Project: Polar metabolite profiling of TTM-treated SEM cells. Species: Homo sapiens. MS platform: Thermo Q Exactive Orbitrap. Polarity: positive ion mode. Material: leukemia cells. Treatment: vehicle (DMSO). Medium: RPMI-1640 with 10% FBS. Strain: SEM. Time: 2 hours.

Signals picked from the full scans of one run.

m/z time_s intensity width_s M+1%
818.639 92 1.8e6 36 45
530.289 92 1.5e6 26 -
742.539 92 1.0e6 22 -
457.305 92 1.0e6 17 24
184.074 93 1.3e6 31 -
541.119 93 1.0e6 35 -
149.060 96 1.2e7 23 9
360.181 96 3.2e6 20 23
474.010 96 2.6e6 21 23
435.317 96 2.6e6 18 -
332.150 96 2.5e6 17 19
524.373 96 2.1e6 26 29
483.065 96 1.5e6 37 21
798.637 96 1.3e6 33 -
422.322 96 1.0e6 21 -
449.350 96 1.0e6 11 -
315.123 97 3.6e6 17 19
251.164 97 3.4e6 17 16
269.175 97 2.2e6 14 17
311.186 97 1.7e6 11 -
163.076 98 1.8e6 28 -
280.137 98 1.7e6 62 21
522.357 98 1.4e6 28 32
496.341 103 1.5e6 25 -
264.079 104 1.1e6 31 -
335.106 105 3.7e6 16 -
251.186 105 1.6e6 38 -
380.164 106 3.0e6 16 21
160.043 106 2.9e6 24 -
393.160 106 1.9e6 32 25
176.071 107 1.5e6 22 12
813.685 109 1.9e6 59 54
226.181 114 1.2e6 57 -
517.122 124 1.1e6 20 29
124.087 128 3.0e6 5 -
459.069 129 1.6e6 22 -
360.363 131 8.5e6 66 -
122.097 133 2.7e6 134 -
239.149 141 2.2e6 49 12
192.160 142 4.0e6 42 10
361.366 142 2.2e6 66 -
153.103 144 1.1e6 38 9
195.123 148 5.6e6 42 9
114.092 149 1.1e6 76 -
332.332 151 4.2e7 65 24
198.077 151 1.5e6 58 -
125.071 156 3.9e6 45 8
151.097 156 1.7e6 41 -
221.056 159 3.1e6 17 10
212.056 160 1.6e6 20 10
187.061 163 1.9e6 61 9
304.300 164 3.0e7 57 -
169.098 164 4.9e6 23 -
79.021 165 6.3e6 3 -
155.082 170 6.8e7 20 8
79.021 170 1.7e7 19 2
305.304 170 6.6e6 60 11
83.061 170 6.5e6 21 4
137.071 170 6.2e6 21 7
184.061 170 1.7e6 20 -
475.075 170 1.3e6 19 23
324.065 170 1.2e6 16 14
417.022 170 1.0e6 21 29
179.082 170 1.0e6 27 -
140.071 170 1.0e6 44 -
123.056 171 2.6e6 22 7
141.066 179 5.5e6 22 6
126.055 182 5.2e6 12 7
477.952 188 3.8e6 33 18
243.113 188 3.2e6 12 6
289.092 190 3.1e6 20 13
139.087 190 2.3e6 24 10
127.039 193 2.5e6 22 6
121.076 193 2.2e6 28 9
149.071 194 6.1e6 32 9
185.093 195 1.8e8 28 9
207.074 195 1.1e6 13 -
733.559 195 1.1e6 33 -
120.068 195 1.0e6 21 -
474.011 196 6.2e6 22 18
167.082 197 1.3e7 28 9
221.093 197 2.4e6 23 15
257.114 197 1.3e6 28 -
186.090 197 1.2e6 24 -
185.086 197 1.1e6 17 -
126.055 198 4.0e6 22 -
758.571 198 1.7e6 33 -
239.103 198 1.7e6 37 14
487.006 198 1.6e6 21 -
466.909 200 6.7e6 22 -
232.155 200 6.7e6 18 12
878.880 200 3.6e6 16 32
185.101 200 1.1e6 28 -
113.071 203 1.9e8 14 6
127.087 203 1.2e7 18 6
95.061 203 6.7e6 13 5
873.924 203 5.6e6 17 38
170.082 203 3.9e6 22 -
228.087 203 1.7e6 34 11
217.071 203 1.2e6 40 -
445.954 203 1.1e6 31 -
83.061 204 3.4e6 15 -
139.123 204 2.2e6 92 -
114.068 204 1.4e6 14 -
461.360 204 1.1e6 172 27
450.934 205 1.8e7 18 16
212.056 205 1.9e6 23 11
468.905 205 1.4e6 22 -
467.912 205 1.4e6 21 -
99.056 209 1.1e7 14 5
81.045 209 1.7e6 17 -
445.947 209 1.1e6 34 -
168.066 210 2.8e6 28 13
171.077 212 3.3e7 16 8
410.942 212 2.6e6 36 18
445.979 213 1.6e8 34 17
143.082 213 1.3e7 15 -
335.107 213 2.5e6 40 21
162.076 213 2.1e6 16 7
111.092 215 2.2e6 126 -
153.066 218 1.9e6 53 -
213.088 223 1.2e6 43 -
138.055 227 3.3e6 6 -
157.098 232 6.7e6 20 7
156.066 232 4.9e6 36 9
138.055 232 3.8e6 5 8
79.021 233 2.6e6 7 -
174.077 234 5.5e6 20 9
257.077 234 1.5e6 48 -
107.061 236 1.7e6 6 -
215.103 239 1.0e7 22 10
143.082 241 2.2e8 16 7
125.071 241 1.2e7 17 7
144.079 242 1.6e6 16 8
143.087 243 1.1e6 18 -
218.139 246 2.2e6 18 11
113.108 246 1.1e6 21 -
269.114 248 2.4e6 51 14
251.103 248 2.3e6 20 15
287.124 248 2.2e6 28 18
295.110 248 1.0e6 20 -
173.092 249 4.8e6 16 -
114.066 249 2.4e6 6 -
186.077 252 1.1e7 18 9
114.066 254 3.5e6 10 5
129.066 255 1.6e7 14 5
111.056 255 3.9e6 7 7
117.085 255 3.7e6 14 5
220.118 259 5.1e6 53 10
162.076 259 2.1e6 20 -
157.061 259 1.1e6 31 8
79.021 261 2.6e6 21 -
245.114 262 1.4e6 79 -
201.087 266 3.0e7 44 9
165.066 266 1.6e6 22 7
187.108 271 1.1e6 44 -
79.021 272 2.3e6 12 -
175.111 273 1.2e6 35 -
176.114 274 1.6e7 37 -
166.087 274 9.6e6 36 10
129.105 274 8.5e6 29 -
120.081 275 6.2e6 37 10
139.123 278 1.7e6 10 -
378.970 279 1.9e6 55 -
414.007 280 1.5e8 60 16
809.980 280 2.6e7 58 37
79.021 281 1.4e6 8 -
111.056 287 2.4e6 10 -
417.005 288 1.9e6 59 -
183.077 290 3.8e6 26 10
256.093 290 2.3e6 46 -
197.093 292 3.4e6 10 9
111.056 292 2.5e6 5 -
353.117 292 2.5e6 9 27
227.103 292 2.2e6 12 12
398.978 292 1.5e6 12 19
184.061 292 1.3e6 14 8
241.082 292 1.1e6 13 -
243.098 292 1.1e6 20 11
258.098 293 1.5e6 13 13
275.077 293 1.4e6 14 14
198.077 293 1.1e6 30 -
144.982 293 1.0e6 25 -
294.155 294 4.6e6 14 13
276.145 294 1.8e6 14 14
129.105 296 5.8e6 11 -
274.093 296 1.2e6 22 15
113.071 297 1.6e7 28 6
127.087 297 1.0e6 29 -
216.087 299 2.1e6 47 -
232.155 299 9.9e5 28 -
173.093 300 1.3e8 18 8
214.072 300 2.2e6 40 9
491.985 300 1.2e6 132 -
137.071 301 2.4e6 30 -
129.066 302 6.4e6 28 7
171.077 303 8.0e6 37 9
447.974 303 2.6e6 38 19
112.040 303 2.0e6 24 -
130.050 303 1.3e6 23 -
111.056 304 1.4e7 18 7
155.082 304 1.0e7 36 -
104.071 304 3.2e6 26 5
188.092 304 1.7e6 25 11
230.066 304 1.4e6 26 15
175.072 304 1.2e6 22 -
477.952 304 1.1e6 24 19
99.056 304 9.7e5 30 -
111.092 309 2.5e6 48 -
132.102 310 3.6e7 20 6
139.119 310 2.3e7 20 -
445.979 310 2.1e7 40 16
141.066 310 2.7e6 9 -
215.056 310 1.8e6 26 13
79.021 311 2.2e6 51 -
450.935 311 1.9e6 25 20
560.048 311 1.1e6 16 24
159.077 315 2.7e7 17 7
206.103 316 1.6e6 25 -
130.159 317 1.7e6 69 -
225.087 317 1.3e6 23 15
204.124 320 1.5e7 22 10
239.140 320 1.1e6 96 -
250.093 322 1.5e6 24 13
176.092 322 1.2e6 22 -
284.077 322 1.2e6 20 13
232.082 323 2.2e6 39 11
168.066 323 1.6e6 51 11
186.077 324 7.4e6 24 9
143.082 325 1.7e7 33 -
125.071 327 1.5e6 94 -
106.087 328 1.3e6 16 -
144.085 328 1.0e6 33 -
187.072 331 1.6e6 49 -
192.087 332 1.5e7 33 9
92.110 333 4.4e6 21 -
86.097 334 1.0e7 21 6
118.087 336 1.0e8 16 6
158.118 336 1.0e6 41 -
231.098 340 1.0e7 23 9
217.082 340 2.9e6 17 8
176.140 340 1.4e6 26 -
102.055 347 1.8e7 5 -
317.135 348 1.3e6 25 15
133.072 349 6.4e6 16 3
90.066 349 1.1e6 15 -
299.124 353 3.3e6 24 13
129.105 353 1.1e6 20 -
150.059 354 4.8e6 21 6
188.071 354 2.6e6 22 13
450.935 354 1.9e6 23 14
209.093 354 1.1e6 17 -
102.055 355 3.4e7 9 -
275.124 355 2.8e6 26 13
133.032 355 1.0e6 22 -
156.073 356 1.3e7 23 -
138.049 356 4.7e6 23 -
548.012 356 2.6e6 20 24
205.098 356 2.2e6 22 -
203.103 360 6.0e7 17 9
167.155 360 1.3e6 182 -
120.066 361 3.5e7 46 5
90.055 361 2.1e6 36 -
102.055 362 4.2e7 9 5
111.092 363 2.7e6 33 -
84.045 363 1.2e6 45 -
230.103 366 1.3e6 22 -
102.055 368 4.1e7 10 -
223.101 370 1.2e6 23 14
119.082 370 1.1e6 45 -
159.077 376 4.0e7 16 7
141.066 376 3.1e7 15 7
418.962 376 3.3e6 97 -
123.056 376 3.1e6 16 6
814.936 376 2.8e6 105 -
276.108 384 1.9e6 39 14
815.939 386 1.0e6 105 -
205.105 387 2.2e6 17 -
234.078 388 1.2e6 25 11
145.072 391 1.4e6 17 -
139.123 394 5.5e6 184 10
280.139 394 1.8e6 18 12
227.103 394 1.6e6 22 11
198.077 395 1.9e6 16 10
262.129 395 9.9e5 17 12
226.072 396 3.0e6 12 11
230.066 398 1.9e6 16 11
286.093 398 1.4e6 15 12
125.035 398 1.2e6 13 -
154.050 399 2.2e7 9 8
260.077 399 1.2e7 10 11
168.030 399 4.3e6 12 7
149.071 399 3.5e6 9 -
126.055 399 2.8e6 9 6
232.082 399 1.0e6 31 15
143.046 399 1.0e6 13 -
136.040 399 9.8e5 8 -
185.056 400 3.2e6 10 7
156.066 400 1.7e6 20 10
122.024 400 1.6e6 12 -
139.051 402 1.2e7 17 8
183.077 402 3.1e6 19 -
231.109 405 2.8e6 19 10
292.115 405 1.5e6 16 12
157.061 406 2.1e7 19 7
218.114 406 1.4e6 15 9
111.092 407 3.2e6 54 -
140.035 408 2.1e6 12 -
150.077 408 1.9e6 21 7
118.087 409 1.1e7 37 6
132.066 409 2.3e6 22 6
215.103 409 1.4e6 16 -
72.081 409 1.1e6 16 -
124.100 410 5.3e6 13 -
77.091 410 1.3e6 13 -
222.098 413 1.3e7 25 9
129.066 414 4.6e6 28 -
246.098 414 2.8e6 30 12
244.081 414 1.4e6 31 -
278.124 415 2.1e6 14 14
113.108 416 2.7e6 179 -
213.088 418 8.8e6 16 15
74.097 420 3.0e6 38 -
169.098 421 1.8e6 16 12
116.067 421 1.2e6 3 -
116.071 424 2.1e8 9 0
122.085 425 2.5e7 17 -
117.074 425 1.2e7 18 2
70.065 425 4.9e6 18 6
241.155 426 1.5e6 17 13
116.067 426 1.3e6 14 -
116.066 426 1.3e6 10 -
173.056 430 2.1e7 16 6
288.120 430 3.4e6 14 11
158.154 433 4.5e6 107 -
230.078 433 3.6e6 25 -
186.088 433 1.1e6 29 -
247.093 435 9.3e6 17 9
290.088 439 2.9e6 23 13
206.103 439 1.5e6 18 -
192.109 441 1.2e7 15 -
182.082 441 9.1e6 15 10
187.072 441 9.1e6 22 8
371.124 441 2.5e6 13 11
136.076 441 2.4e6 16 9
337.153 441 1.2e6 20 -
217.082 443 1.5e7 16 9
145.100 443 2.7e6 16 -
174.085 443 2.6e6 15 -
165.055 443 2.2e6 16 9
257.077 443 2.0e6 14 10
169.061 443 2.0e6 24 10
189.087 448 4.3e7 15 9
294.082 448 2.2e6 22 10
171.077 450 8.2e6 15 7
153.066 450 2.9e6 17 9
162.113 454 2.6e7 14 7
227.103 454 1.5e6 16 -
225.087 454 1.2e6 17 -
146.118 456 1.5e7 14 8
274.104 458 7.2e6 20 12
230.114 458 1.2e6 20 -
201.088 460 6.7e6 25 10
204.087 460 5.7e6 28 9
229.082 460 4.4e6 22 9
278.087 461 2.4e6 53 11
226.071 461 1.5e6 17 -
236.077 461 1.2e6 20 -
316.103 465 4.2e6 20 15
175.108 466 1.4e6 15 -
243.098 467 9.2e6 14 12
249.109 467 2.9e6 13 9
261.109 468 3.0e6 15 11
199.108 468 1.5e6 14 -
224.077 469 2.4e6 10 -
422.033 469 1.0e6 14 14
166.054 474 2.3e7 8 6
172.067 475 6.2e6 20 -
149.027 475 2.6e6 21 -
149.035 476 1.7e6 7 -
225.049 477 5.3e6 11 8
109.040 481 2.7e6 15 -
88.112 481 1.6e6 108 -
243.048 481 1.4e6 20 -
306.130 481 1.1e6 16 -
203.067 482 3.6e8 15 8
185.056 482 1.4e8 15 7
167.046 482 5.9e7 15 9
137.035 482 4.1e7 15 7
155.046 482 1.7e7 15 7
121.040 482 7.2e6 15 6
139.051 482 5.5e6 17 8
123.056 482 2.4e6 17 -
149.035 482 2.3e6 11 8
204.064 482 2.2e6 15 -
115.123 482 1.2e6 164 -
162.077 483 9.8e6 23 9
144.066 483 2.0e6 44 -
178.072 484 1.1e7 13 -
247.058 484 7.9e6 11 7
